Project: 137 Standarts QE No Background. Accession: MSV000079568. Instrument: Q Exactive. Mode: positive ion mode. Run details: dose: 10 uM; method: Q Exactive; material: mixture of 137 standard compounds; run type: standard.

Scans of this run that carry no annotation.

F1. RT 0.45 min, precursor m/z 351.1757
351.1758[100], 333.1652[83], 207.1338[21], 315.1546[19], 98.0604[18],
100.0761[15], 189.1232[15], 140.0705[11], 116.0708[11], 153.1021[10],
158.0810[6], 135.0917[5], 122.0601[5]

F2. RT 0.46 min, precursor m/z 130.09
84.0813[100], 130.0863[55], 97.0080[12], 88.9531[4]

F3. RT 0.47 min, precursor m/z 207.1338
207.1338[100], 116.0708[17], 98.0604[12], 122.0601[6], 140.0704[5],
158.0811[4], 176.0917[4], 112.0759[2], 189.1235[2], 94.0655[2],
84.0449[2], 100.0759[1], 88.0764[1], 102.0557[1], 127.0389[1],
81.0341[1]

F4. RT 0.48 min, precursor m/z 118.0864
118.0864[100], 86.0040[15], 76.9988[8], 116.0056[6], 95.0095[4],
115.9543[3], 107.0004[1], 79.0218[1], 76.9473[1]

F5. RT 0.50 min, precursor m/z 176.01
116.0054[100], 107.0002[33], 146.0069[9], 125.0106[9], 117.0742[6],
137.0016[5]

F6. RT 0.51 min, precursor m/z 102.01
84.0449[100], 85.0655[5]

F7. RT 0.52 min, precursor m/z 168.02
150.0913[100], 138.0181[66], 108.0168[57], 129.0128[10], 131.0071[8],
119.0493[6], 99.0115[6], 135.0678[6], 151.0071[4], 91.0547[4]

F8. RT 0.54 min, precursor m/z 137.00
116.0055[100], 107.0003[37], 91.0547[35], 86.0041[27], 119.0493[27],
76.9988[16], 95.0093[6], 125.0106[6], 108.9952[4]

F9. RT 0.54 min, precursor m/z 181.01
101.0035[100], 102.9993[98], 79.0218[22]

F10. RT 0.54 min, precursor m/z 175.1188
175.1188[100], 116.0708[60], 130.0975[23], 158.0922[21], 112.0872[6],
157.1082[5]

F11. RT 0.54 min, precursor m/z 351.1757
351.1758[100], 333.1652[90], 207.1338[23], 98.0604[23], 315.1545[22],
100.0760[17], 189.1232[16], 153.1021[13], 140.0704[13], 116.0708[13],
135.0916[7], 122.0602[7], 158.0810[7], 94.0655[4]

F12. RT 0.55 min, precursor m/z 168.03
150.0912[100], 168.0337[68], 138.0180[39], 108.0167[32], 151.0071[6],
119.0492[6], 135.0678[5], 129.0128[5], 91.0546[4]

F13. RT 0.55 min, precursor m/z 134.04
88.0398[100], 116.0344[14]

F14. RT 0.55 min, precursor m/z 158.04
79.0218[100], 80.0251[70], 80.0210[21], 116.0055[15]

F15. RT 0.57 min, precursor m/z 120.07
102.0553[100], 84.0449[23], 79.0216[11]

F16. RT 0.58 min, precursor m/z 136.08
91.0546[100], 119.0493[65], 118.0652[5]

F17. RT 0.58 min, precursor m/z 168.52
150.0912[100], 108.0167[48], 138.0180[46], 131.0071[15], 139.0163[12],
151.0072[9], 119.0492[7], 109.0149[6], 129.0127[5], 135.0676[5],
91.0546[5], 151.0946[4]

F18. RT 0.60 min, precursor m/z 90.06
86.0040[100], 76.9988[53], 79.0218[7], 78.0154[4]

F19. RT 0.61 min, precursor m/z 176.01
116.0054[100], 107.0003[36], 146.0069[10], 125.0106[10], 137.0017[5]

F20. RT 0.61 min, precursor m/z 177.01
116.0054[100], 117.0031[72], 107.0002[51], 107.9979[36], 147.0046[9],
125.0106[7], 137.9993[7], 97.9948[5], 116.9663[5], 146.0068[5],
86.0040[5], 98.9927[4], 126.0084[4]

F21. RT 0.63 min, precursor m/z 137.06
116.0054[100], 107.0003[44], 86.0041[27], 76.9988[14], 137.0595[8],
91.0547[7], 125.0106[6], 97.9948[5], 108.9951[5], 79.0217[4],
119.0492[4], 95.0092[4]

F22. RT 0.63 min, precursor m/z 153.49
137.0596[100], 79.0218[56], 150.9509[32], 123.0083[15], 91.0546[9],
109.0111[9], 119.0492[7]

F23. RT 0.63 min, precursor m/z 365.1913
333.1652[100], 98.0604[15], 315.1546[13], 189.1232[12], 365.1913[9],
100.0760[9], 116.0708[8], 140.0705[7], 153.1021[7]

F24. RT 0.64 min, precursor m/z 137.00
116.0054[100], 107.0002[40], 86.0040[25], 76.9988[14], 91.0546[7],
125.0106[7], 95.0092[5], 119.0492[5], 97.9949[5], 79.0218[4]

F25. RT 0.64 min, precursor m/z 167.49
138.0180[100], 108.0167[98], 150.0912[85], 78.0139[78], 150.9509[50],
144.9877[46], 134.9560[43], 79.0217[32], 129.0128[31], 114.9863[18],
99.0114[15], 123.9915[15], 151.0071[12], 152.9665[12], 134.9198[6],
119.0492[5], 135.0678[5], 136.0474[5]

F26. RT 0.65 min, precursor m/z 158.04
79.0218[100], 80.0252[65], 80.0210[24], 116.0055[6]

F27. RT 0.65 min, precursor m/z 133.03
87.0268[100], 133.0318[63], 87.1002[21], 85.0289[13], 85.0112[7],
105.0010[5], 75.0269[5], 105.0370[5], 86.0970[4]

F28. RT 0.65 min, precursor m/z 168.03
168.0337[100], 150.0913[41], 138.0181[17], 108.0168[16], 151.0072[9],
129.0128[3], 78.0139[3], 119.0493[3], 134.9561[2], 135.0678[2],
134.0460[2], 91.0547[2]

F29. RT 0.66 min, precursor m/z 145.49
87.0445[100], 79.0217[93], 123.9915[74], 114.9863[68], 134.9197[54],
116.0054[35], 107.0002[14], 116.9093[10], 124.9899[8], 78.0139[8],
115.9841[6], 90.9480[5], 105.9810[4]

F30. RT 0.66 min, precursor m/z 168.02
150.0912[100], 138.0181[33], 108.0167[31], 151.0071[29], 119.0493[6],
134.0461[6], 135.0677[6], 129.0127[6], 78.0139[6], 134.9563[4],
91.0548[4], 126.0120[4]
